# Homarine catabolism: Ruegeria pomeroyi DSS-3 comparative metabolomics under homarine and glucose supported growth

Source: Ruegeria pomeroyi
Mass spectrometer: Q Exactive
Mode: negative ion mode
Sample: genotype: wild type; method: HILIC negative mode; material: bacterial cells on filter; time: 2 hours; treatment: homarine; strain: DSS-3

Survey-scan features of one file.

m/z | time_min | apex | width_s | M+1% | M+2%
136.051 | 7.07 | 4.7e5 | 4 | - | -
134.035 | 7.07 | 4.6e5 | 4 | - | -
148.051 | 7.07 | 4.6e5 | 4 | - | -
133.051 | 7.07 | 4.2e5 | 4 | - | -
122.035 | 7.07 | 4.1e5 | 4 | - | -
163.062 | 7.07 | 4.0e5 | 4 | - | -
61.995 | 7.16 | 2.9e6 | 5 | - | -
61.995 | 7.20 | 2.8e6 | 9 | - | -
61.987 | 7.20 | 2.2e6 | 13 | - | -
65.013 | 7.26 | 4.5e5 | 8 | - | -
92.024 | 7.26 | 3.9e5 | 8 | - | -
126.997 | 7.29 | 1.1e6 | 18 | - | -
107.035 | 7.32 | 2.0e6 | 4 | 4 | -
109.040 | 7.32 | 1.1e6 | 5 | 6 | -
121.051 | 7.32 | 8.1e5 | 4 | - | -
132.056 | 7.32 | 7.8e5 | 8 | - | -
133.051 | 7.32 | 5.0e5 | 4 | - | -
82.040 | 7.32 | 4.8e5 | 4 | - | -
145.051 | 7.32 | 4.2e5 | 9 | - | -
148.051 | 7.32 | 4.2e5 | 4 | - | -
61.995 | 7.33 | 2.5e6 | 4 | - | -
61.987 | 7.37 | 2.1e6 | 29 | - | -
128.034 | 7.41 | 9.2e5 | 21 | 6 | 27
98.948 | 7.52 | 4.0e5 | 12 | - | -
80.964 | 7.66 | 5.0e5 | 21 | - | -
81.045 | 7.69 | 8.9e5 | 69 | - | -
109.040 | 7.69 | 5.8e5 | 5 | - | -
61.987 | 7.80 | 1.8e6 | 5 | - | -
154.946 | 7.82 | 7.1e5 | 36 | - | -
172.957 | 7.83 | 2.1e6 | 35 | - | -
76.969 | 7.88 | 9.5e5 | 148 | - | -
61.987 | 7.93 | 2.1e6 | 29 | - | -
75.008 | 8.09 | 1.2e6 | 26 | - | -
80.964 | 8.09 | 5.6e5 | 56 | - | -
109.040 | 8.10 | 6.9e5 | 25 | - | -
61.995 | 8.18 | 4.7e6 | 109 | - | -
142.916 | 8.18 | 2.0e6 | 33 | - | -
305.679 | 8.18 | 5.1e5 | 40 | - | -
356.875 | 8.18 | 4.8e5 | 27 | - | -
80.916 | 8.20 | 1.8e7 | 30 | - | -
62.996 | 8.23 | 3.7e6 | 121 | - | -
78.918 | 8.25 | 1.5e7 | 30 | - | -
140.918 | 8.25 | 1.9e6 | 33 | - | -
303.681 | 8.25 | 9.6e5 | 40 | - | -
182.824 | 8.28 | 5.3e5 | 40 | - | -
358.873 | 8.30 | 5.3e5 | 26 | - | -
218.896 | 8.31 | 4.3e5 | 27 | - | -
252.884 | 8.33 | 1.2e6 | 45 | - | -
301.683 | 8.33 | 7.1e5 | 39 | - | -
107.035 | 8.38 | 9.7e5 | 17 | - | -
254.882 | 8.41 | 1.3e6 | 45 | - | -
83.024 | 8.41 | 9.4e5 | 12 | - | -
95.979 | 8.43 | 4.8e5 | 173 | - | -
75.008 | 8.48 | 1.0e6 | 10 | - | -
95.979 | 8.54 | 4.1e5 | 36 | - | -
332.859 | 8.54 | 3.9e5 | 21 | 19 | 16
65.013 | 8.59 | 3.9e5 | 11 | - | -
83.024 | 8.65 | 9.5e5 | 11 | - | -
81.045 | 8.65 | 7.7e5 | 43 | - | -
109.040 | 8.65 | 7.6e5 | 12 | 5 | -
91.029 | 8.65 | 4.7e5 | 15 | - | -
153.039 | 8.74 | 1.3e6 | 13 | 5 | -
172.957 | 8.74 | 1.1e6 | 13 | - | -
75.008 | 8.74 | 8.8e5 | 16 | - | -
61.987 | 8.76 | 1.4e6 | 16 | - | -
80.964 | 8.77 | 4.5e5 | 7 | - | -
83.024 | 8.82 | 9.5e5 | 7 | - | -
109.040 | 8.82 | 6.2e5 | 9 | 4 | -
106.040 | 8.84 | 3.2e6 | 14 | - | -
132.056 | 8.84 | 6.8e5 | 7 | - | -
145.051 | 8.84 | 4.1e5 | 7 | - | -
83.024 | 8.87 | 7.4e5 | 8 | - | -
109.040 | 8.87 | 5.4e5 | 9 | - | -
75.008 | 8.91 | 7.9e5 | 4 | - | -
92.927 | 8.96 | 5.0e5 | 4 | - | -
98.966 | 8.96 | 4.4e5 | 8 | - | -
61.987 | 9.02 | 1.3e6 | 10 | - | -
134.894 | 9.02 | 5.0e5 | 14 | - | -
83.024 | 9.04 | 5.6e5 | 7 | 5 | -
210.931 | 9.07 | 1.2e6 | 58 | - | -
75.008 | 9.09 | 7.5e5 | 13 | - | -
208.934 | 9.12 | 2.9e6 | 58 | - | -
94.924 | 9.12 | 5.9e5 | 13 | - | -
83.024 | 9.13 | 6.1e5 | 10 | - | -
61.995 | 9.18 | 2.6e6 | 4 | - | -
75.008 | 9.20 | 6.6e5 | 6 | - | -
128.891 | 9.23 | 3.9e5 | 21 | - | -
286.912 | 9.26 | 5.2e5 | 68 | - | -
197.808 | 9.27 | 1.4e7 | 8 | - | -
107.035 | 9.27 | 1.1e6 | 8 | 5 | -
80.916 | 9.27 | 6.2e5 | 4 | - | -
78.918 | 9.27 | 5.4e5 | 4 | - | -
109.040 | 9.27 | 5.2e5 | 11 | 8 | -
121.051 | 9.27 | 5.1e5 | 4 | - | -
75.008 | 9.29 | 7.0e5 | 6 | - | -
312.908 | 9.30 | 4.0e5 | 47 | - | -
330.919 | 9.33 | 6.3e5 | 50 | - | -
94.924 | 9.35 | 6.6e5 | 9 | - | -
94.924 | 9.44 | 7.5e5 | 4 | - | -
94.924 | 9.49 | 7.7e5 | 4 | - | -
72.942 | 9.51 | 3.9e5 | 17 | - | -
70.945 | 9.55 | 5.1e5 | 19 | - | -
75.008 | 9.57 | 6.3e5 | 15 | - | -
246.057 | 9.60 | 3.9e5 | 65 | 13 | 45
83.024 | 9.61 | 9.7e5 | 18 | - | -
70.945 | 9.61 | 6.8e5 | 6 | - | -
72.942 | 9.61 | 5.5e5 | 6 | - | -
76.969 | 9.61 | 4.2e5 | 9 | - | -
75.008 | 9.63 | 7.3e5 | 124 | - | -
107.035 | 9.63 | 6.6e5 | 8 | - | -
98.966 | 9.64 | 2.6e6 | 58 | 1 | -
195.054 | 9.66 | 1.3e6 | 12 | 7 | 36
92.927 | 9.66 | 1.2e6 | 63 | - | -
94.924 | 9.66 | 8.7e5 | 10 | - | -
132.867 | 9.66 | 7.3e5 | 48 | - | -
134.864 | 9.66 | 4.5e5 | 74 | - | -
159.077 | 9.67 | 3.4e7 | 12 | 6 | 1
141.066 | 9.67 | 4.0e6 | 12 | 6 | -
128.034 | 9.67 | 4.8e5 | 12 | 8 | -
112.984 | 9.67 | 4.8e5 | 49 | - | -
96.969 | 9.69 | 6.0e6 | 58 | - | -
61.987 | 9.69 | 2.8e6 | 68 | - | -
109.040 | 9.69 | 4.0e5 | 4 | - | -
83.024 | 9.96 | 6.1e5 | 17 | - | -
128.891 | 10.00 | 6.2e5 | 21 | 13 | -
130.888 | 10.02 | 6.9e5 | 20 | 13 | 39
160.061 | 10.09 | 1.6e7 | 7 | 7 | 1
142.050 | 10.09 | 3.2e6 | 7 | 6 | -
116.071 | 10.09 | 1.2e6 | 7 | 7 | -
130.956 | 10.09 | 4.0e5 | 7 | - | -
132.867 | 10.10 | 5.6e5 | 9 | - | -
157.010 | 10.10 | 5.5e5 | 6 | 7 | -
169.833 | 10.12 | 8.3e5 | 9 | - | -
208.934 | 10.13 | 2.8e6 | 12 | - | -
210.931 | 10.13 | 1.1e6 | 12 | - | -
112.984 | 10.13 | 5.1e5 | 31 | - | -
171.831 | 10.13 | 4.3e5 | 8 | - | -
167.836 | 10.15 | 7.3e5 | 9 | - | -
80.964 | 10.18 | 5.9e5 | 14 | - | -
83.024 | 10.22 | 7.1e5 | 56 | - | -
109.040 | 10.22 | 4.3e5 | 13 | - | -
76.969 | 10.25 | 9.9e5 | 14 | - | -
107.035 | 10.25 | 4.8e5 | 6 | - | -
81.045 | 10.27 | 5.6e5 | 18 | - | -
61.987 | 10.32 | 2.0e6 | 13 | - | -
96.969 | 10.32 | 1.6e6 | 4 | - | -
107.035 | 10.32 | 8.6e5 | 5 | 4 | -
66.009 | 10.32 | 8.4e5 | 6 | - | -
134.864 | 10.32 | 6.9e5 | 4 | - | -
166.054 | 10.37 | 6.3e5 | 55 | - | -
61.987 | 10.45 | 1.7e6 | 5 | - | -
80.964 | 10.45 | 4.4e5 | 19 | - | -
115.003 | 10.46 | 4.0e5 | 9 | - | -
95.979 | 10.48 | 4.9e5 | 24 | - | -
61.987 | 10.53 | 2.0e6 | 8 | - | -
128.031 | 10.56 | 1.2e6 | 11 | - | -
61.987 | 10.66 | 1.8e6 | 12 | - | -
132.867 | 10.66 | 7.1e5 | 4 | - | -
81.045 | 10.66 | 6.1e5 | 65 | - | -
66.009 | 10.66 | 5.7e5 | 5 | - | -
132.056 | 10.66 | 4.7e5 | 15 | - | -
134.864 | 10.66 | 3.9e5 | 4 | - | -
232.924 | 10.69 | 5.3e5 | 59 | - | -
61.987 | 10.84 | 1.4e6 | 4 | - | -
61.987 | 10.91 | 1.4e6 | 4 | - | -
95.979 | 11.02 | 5.0e5 | 35 | - | -
288.120 | 11.02 | 4.5e5 | 14 | 12 | -
61.987 | 11.05 | 1.5e6 | 4 | - | -
142.050 | 11.05 | 1.1e6 | 13 | 7 | -
80.964 | 11.10 | 4.6e5 | 16 | - | -
165.019 | 11.12 | 1.9e6 | 11 | 9 | -
121.028 | 11.13 | 6.8e5 | 12 | 11 | -
167.043 | 11.19 | 4.4e5 | 17 | - | -
128.034 | 11.19 | 3.8e5 | 5 | - | -
319.027 | 11.21 | 9.6e5 | 13 | 12 | -
313.113 | 11.22 | 5.1e5 | 10 | 13 | -
145.061 | 11.24 | 1.0e7 | 11 | 6 | -
128.034 | 11.24 | 4.6e5 | 8 | - | -
127.050 | 11.25 | 7.3e5 | 11 | - | -
351.041 | 11.32 | 1.5e6 | 16 | 12 | -
172.957 | 11.41 | 3.8e6 | 16 | - | -
154.946 | 11.43 | 1.2e6 | 18 | - | -
173.957 | 11.43 | 3.9e5 | 16 | - | -
80.964 | 11.45 | 4.2e5 | 10 | - | -
76.969 | 11.46 | 1.2e6 | 153 | - | -
95.979 | 11.46 | 6.1e5 | 26 | - | -
94.979 | 11.48 | 1.1e7 | 212 | - | -
61.987 | 11.58 | 1.5e6 | 9 | - | -
81.045 | 11.58 | 6.0e5 | 76 | - | -
320.011 | 11.63 | 6.5e5 | 23 | - | -
337.063 | 11.65 | 3.9e5 | 19 | - | -
315.081 | 11.68 | 1.4e6 | 16 | - | -
168.027 | 11.68 | 7.6e5 | 23 | - | -
61.987 | 11.69 | 1.3e6 | 7 | - | -
129.038 | 11.69 | 3.8e5 | 15 | - | -
146.045 | 11.73 | 5.6e7 | 14 | 6 | 1
102.055 | 11.73 | 6.7e6 | 14 | 4 | -
61.001 | 11.73 | 3.9e5 | 31 | - | -
128.034 | 11.74 | 7.3e6 | 14 | - | -
500.202 | 11.79 | 1.7e6 | 10 | 8 | 4
132.056 | 11.81 | 5.7e5 | 18 | - | -
91.029 | 11.81 | 4.3e5 | 9 | - | -
80.964 | 11.85 | 5.3e5 | 40 | - | -
352.146 | 11.87 | 4.3e5 | 12 | - | -
353.149 | 11.89 | 3.4e6 | 12 | - | -
96.976 | 11.90 | 4.5e5 | 89 | - | -
95.979 | 11.92 | 5.7e5 | 30 | - | -
343.995 | 11.95 | 6.5e5 | 17 | 11 | -
61.987 | 11.98 | 1.4e6 | 9 | - | -
173.957 | 12.01 | 4.1e5 | 44 | - | -
109.040 | 12.05 | 5.9e5 | 24 | 7 | -
154.946 | 12.06 | 1.3e6 | 50 | - | -
147.029 | 12.06 | 4.0e5 | 13 | - | -
132.029 | 12.08 | 1.2e6 | 15 | 6 | -
95.979 | 12.08 | 5.7e5 | 8 | - | -
115.039 | 12.08 | 4.0e5 | 9 | - | -
83.024 | 12.10 | 7.2e5 | 26 | - | -
172.957 | 12.11 | 3.8e6 | 52 | - | -
232.924 | 12.13 | 4.8e5 | 35 | - | -
61.987 | 12.18 | 1.5e6 | 8 | - | -
174.040 | 12.19 | 4.1e5 | 12 | - | -
95.979 | 12.24 | 5.4e5 | 58 | - | -
61.987 | 12.29 | 1.2e6 | 13 | - | -
80.964 | 12.34 | 4.3e5 | 20 | - | -
121.043 | 12.36 | 5.1e6 | 9 | 5 | 1
117.018 | 12.36 | 4.8e5 | 11 | - | -
171.015 | 12.48 | 4.4e5 | 11 | - | -
145.013 | 12.53 | 8.5e5 | 10 | 5 | -
80.964 | 12.61 | 4.7e5 | 10 | - | -
61.987 | 12.64 | 1.2e6 | 16 | - | -
353.149 | 12.71 | 3.3e6 | 13 | - | -
352.146 | 12.72 | 4.8e5 | 13 | - | -
106.040 | 12.75 | 1.8e6 | 19 | - | -
83.024 | 12.75 | 5.6e5 | 19 | - | -
61.987 | 12.79 | 1.1e6 | 4 | - | -
165.019 | 12.92 | 1.6e6 | 11 | 9 | -
61.987 | 12.93 | 1.2e6 | 9 | - | -
80.964 | 12.95 | 4.9e5 | 48 | - | -
133.013 | 12.97 | 2.7e6 | 14 | 5 | 1
61.987 | 13.03 | 1.1e6 | 7 | - | -
90.970 | 13.10 | 3.8e5 | 57 | - | -
61.987 | 13.11 | 1.0e6 | 5 | - | -
61.987 | 13.20 | 1.0e6 | 8 | - | -
74.993 | 13.24 | 4.0e5 | 66 | - | -
90.970 | 13.26 | 3.8e5 | 9 | - | -
76.969 | 13.38 | 5.6e5 | 81 | - | -
90.970 | 13.49 | 4.4e5 | 51 | - | -
107.035 | 13.62 | 8.7e5 | 8 | - | -
81.045 | 13.62 | 5.4e5 | 71 | - | -
145.051 | 13.62 | 4.5e5 | 5 | - | -
61.987 | 13.65 | 9.6e5 | 12 | - | -
74.993 | 13.69 | 3.9e5 | 13 | - | -
140.976 | 14.08 | 2.8e6 | 11 | - | -
95.983 | 14.08 | 1.3e6 | 11 | - | -
88.987 | 14.11 | 1.3e6 | 13 | - | -
106.040 | 14.16 | 4.4e6 | 4 | - | -
107.035 | 14.16 | 1.7e6 | 6 | - | -
132.056 | 14.16 | 8.6e5 | 5 | - | -
91.029 | 14.16 | 4.8e5 | 4 | - | -
152.917 | 14.18 | 3.9e5 | 8 | - | -
62.996 | 14.21 | 5.8e6 | 46 | - | -
292.895 | 14.21 | 1.4e6 | 8 | - | -
75.008 | 14.21 | 1.1e6 | 23 | - | -
314.865 | 14.21 | 1.0e6 | 14 | - | -
100.959 | 14.21 | 4.8e5 | 8 | - | -
96.959 | 14.22 | 5.9e8 | 11 | 0 | 5
194.927 | 14.22 | 9.5e7 | 11 | 0 | 9
61.995 | 14.22 | 8.6e6 | 31 | - | -
97.958 | 14.22 | 5.3e6 | 12 | - | -
195.926 | 14.22 | 1.5e6 | 12 | - | -
61.001 | 14.22 | 7.1e5 | 25 | - | -
97.206 | 14.22 | 6.0e5 | 8 | - | -
96.712 | 14.22 | 5.8e5 | 8 | - | -
314.877 | 14.22 | 5.2e5 | 12 | - | -
330.842 | 14.22 | 5.0e5 | 10 | - | -
128.034 | 14.22 | 4.6e5 | 15 | - | -
226.848 | 14.22 | 3.9e5 | 12 | - | -
79.956 | 14.24 | 2.2e6 | 12 | - | -
216.909 | 14.24 | 1.9e6 | 13 | - | -
176.916 | 14.24 | 1.0e6 | 11 | - | -
136.939 | 14.24 | 7.8e5 | 19 | - | -
112.984 | 14.27 | 5.1e5 | 23 | - | -
80.964 | 14.29 | 9.2e5 | 25 | - | -
61.987 | 14.30 | 1.6e6 | 63 | - | -
88.003 | 14.30 | 6.0e5 | 18 | - | -
118.941 | 14.33 | 9.6e5 | 23 | - | -
216.897 | 14.33 | 4.7e5 | 15 | - | -
106.040 | 14.38 | 5.9e6 | 6 | - | -
107.035 | 14.38 | 2.1e6 | 6 | - | -
109.040 | 14.38 | 1.7e6 | 6 | - | -
83.024 | 14.38 | 1.4e6 | 6 | - | -
132.056 | 14.38 | 1.2e6 | 6 | - | -
145.051 | 14.38 | 1.1e6 | 5 | - | -
91.029 | 14.38 | 1.0e6 | 6 | - | -
81.045 | 14.38 | 8.1e5 | 84 | - | -
92.024 | 14.38 | 6.2e5 | 5 | - | -
65.013 | 14.38 | 5.9e5 | 7 | - | -
148.051 | 14.38 | 5.7e5 | 6 | - | -
122.035 | 14.38 | 5.5e5 | 4 | - | -
136.051 | 14.38 | 5.1e5 | 5 | - | -
121.051 | 14.38 | 5.0e5 | 5 | - | -
82.029 | 14.38 | 4.9e5 | 11 | - | -
163.062 | 14.38 | 4.6e5 | 8 | - | -
120.056 | 14.38 | 4.5e5 | 8 | - | -
131.035 | 14.38 | 4.3e5 | 8 | - | -
134.035 | 14.38 | 4.1e5 | 6 | - | -
112.984 | 14.43 | 4.3e5 | 65 | - | -
174.937 | 14.45 | 1.2e6 | 8 | - | -
90.970 | 14.61 | 4.1e5 | 5 | - | -
109.040 | 14.73 | 6.0e5 | 22 | - | -
76.969 | 14.73 | 4.6e5 | 12 | - | -
172.957 | 14.78 | 7.4e5 | 211 | - | -
80.964 | 14.91 | 5.1e5 | 27 | - | -
116.927 | 15.01 | 5.7e5 | 26 | - | -
61.987 | 15.02 | 9.3e5 | 22 | - | -
83.024 | 15.10 | 5.3e5 | 31 | - | -
74.993 | 15.10 | 4.3e5 | 52 | - | -
76.969 | 15.14 | 4.1e5 | 12 | - | -
80.964 | 15.26 | 4.3e5 | 9 | - | -
76.969 | 15.28 | 4.2e5 | 13 | - | -
61.987 | 15.29 | 8.5e5 | 6 | - | -
80.964 | 15.31 | 5.1e5 | 11 | - | -
83.024 | 15.32 | 7.3e5 | 17 | - | -
61.987 | 15.37 | 8.7e5 | 14 | - | -
83.024 | 15.48 | 9.7e5 | 7 | 4 | -
109.040 | 15.48 | 8.6e5 | 54 | 9 | -
81.045 | 15.48 | 4.6e5 | 24 | - | -
74.993 | 15.48 | 4.5e5 | 11 | - | -
91.029 | 15.48 | 4.2e5 | 17 | - | -
80.964 | 15.50 | 4.4e5 | 7 | - | -
74.993 | 15.53 | 4.3e5 | 7 | - | -
75.008 | 15.61 | 3.9e5 | 4 | - | -
80.964 | 15.64 | 5.0e5 | 15 | - | -
81.045 | 15.67 | 4.6e5 | 9 | - | -
83.024 | 15.69 | 8.1e5 | 17 | - | -
116.927 | 15.72 | 7.0e5 | 33 | - | -
74.993 | 15.73 | 4.6e5 | 11 | - | -
96.959 | 15.86 | 3.4e7 | 4 | - | -
98.955 | 15.86 | 1.5e6 | 4 | - | -
61.987 | 15.86 | 1.1e6 | 37 | - | -
118.941 | 15.86 | 5.1e5 | 4 | - | -
116.927 | 15.91 | 7.2e5 | 25 | - | -
80.964 | 15.99 | 4.7e5 | 11 | - | -
83.024 | 16.07 | 5.3e5 | 17 | - | -
96.959 | 16.08 | 6.7e5 | 11 | - | -
74.993 | 16.18 | 4.9e5 | 24 | - | -
80.964 | 16.24 | 5.8e5 | 27 | - | -
107.035 | 16.24 | 4.2e5 | 5 | - | -
96.959 | 16.29 | 6.2e5 | 8 | - | -
74.993 | 16.29 | 5.0e5 | 20 | - | -
81.045 | 16.32 | 4.6e5 | 11 | - | -
145.051 | 16.32 | 4.4e5 | 16 | - | -
116.927 | 16.35 | 7.0e5 | 11 | - | -
109.040 | 16.41 | 8.7e5 | 17 | - | -
83.024 | 16.41 | 8.1e5 | 22 | - | -
107.035 | 16.43 | 4.9e5 | 4 | - | -
109.040 | 16.51 | 6.9e5 | 5 | - | -
116.927 | 16.51 | 6.5e5 | 8 | - | -
61.987 | 16.57 | 9.3e5 | 8 | - | -
107.035 | 16.60 | 1.2e6 | 11 | - | -
109.040 | 16.60 | 9.1e5 | 18 | - | -
132.056 | 16.60 | 7.5e5 | 47 | - | -
91.029 | 16.60 | 5.5e5 | 34 | - | -
74.993 | 16.60 | 4.7e5 | 15 | - | -
83.024 | 16.62 | 8.7e5 | 25 | - | -
116.927 | 16.64 | 4.6e5 | 28 | - | -
81.045 | 16.75 | 4.7e5 | 61 | - | -
61.987 | 16.84 | 8.6e5 | 17 | - | -
80.964 | 16.92 | 4.5e5 | 35 | - | -
61.987 | 16.94 | 8.4e5 | 11 | - | -
91.029 | 16.94 | 4.0e5 | 7 | - | -
74.993 | 17.05 | 4.8e5 | 20 | - | -
83.024 | 17.08 | 7.8e5 | 13 | 5 | -
91.029 | 17.08 | 4.2e5 | 8 | - | -
83.024 | 17.16 | 6.8e5 | 5 | - | -
132.056 | 17.17 | 6.5e5 | 24 | - | -
96.959 | 17.20 | 4.6e5 | 18 | - | -
61.987 | 17.28 | 8.7e5 | 15 | - | -
90.970 | 17.28 | 6.4e5 | 178 | - | -
74.993 | 17.31 | 4.9e5 | 17 | - | -
61.987 | 17.41 | 8.3e5 | 10 | - | -
109.040 | 17.49 | 9.7e5 | 28 | - | -
83.024 | 17.49 | 9.2e5 | 25 | - | -
81.045 | 17.54 | 4.5e5 | 12 | - | -
96.959 | 17.57 | 4.1e5 | 24 | - | -
90.970 | 17.66 | 5.9e5 | 4 | - | -
61.987 | 17.68 | 9.1e5 | 37 | - | -
132.056 | 17.68 | 7.0e5 | 28 | - | -
81.045 | 17.68 | 5.4e5 | 9 | - | -
80.964 | 17.68 | 4.5e5 | 9 | - | -
74.993 | 17.73 | 5.2e5 | 21 | - | -
80.964 | 17.79 | 4.2e5 | 7 | - | -
83.024 | 17.81 | 1.4e6 | 14 | - | -
107.035 | 17.81 | 1.3e6 | 7 | - | -
91.029 | 17.81 | 7.3e5 | 28 | - | -
68.013 | 17.81 | 6.0e5 | 6 | - | -
81.045 | 17.81 | 5.8e5 | 10 | - | -
65.013 | 17.81 | 5.8e5 | 5 | - | -
82.029 | 17.81 | 5.0e5 | 6 | - | -
136.051 | 17.81 | 4.7e5 | 6 | 6 | -
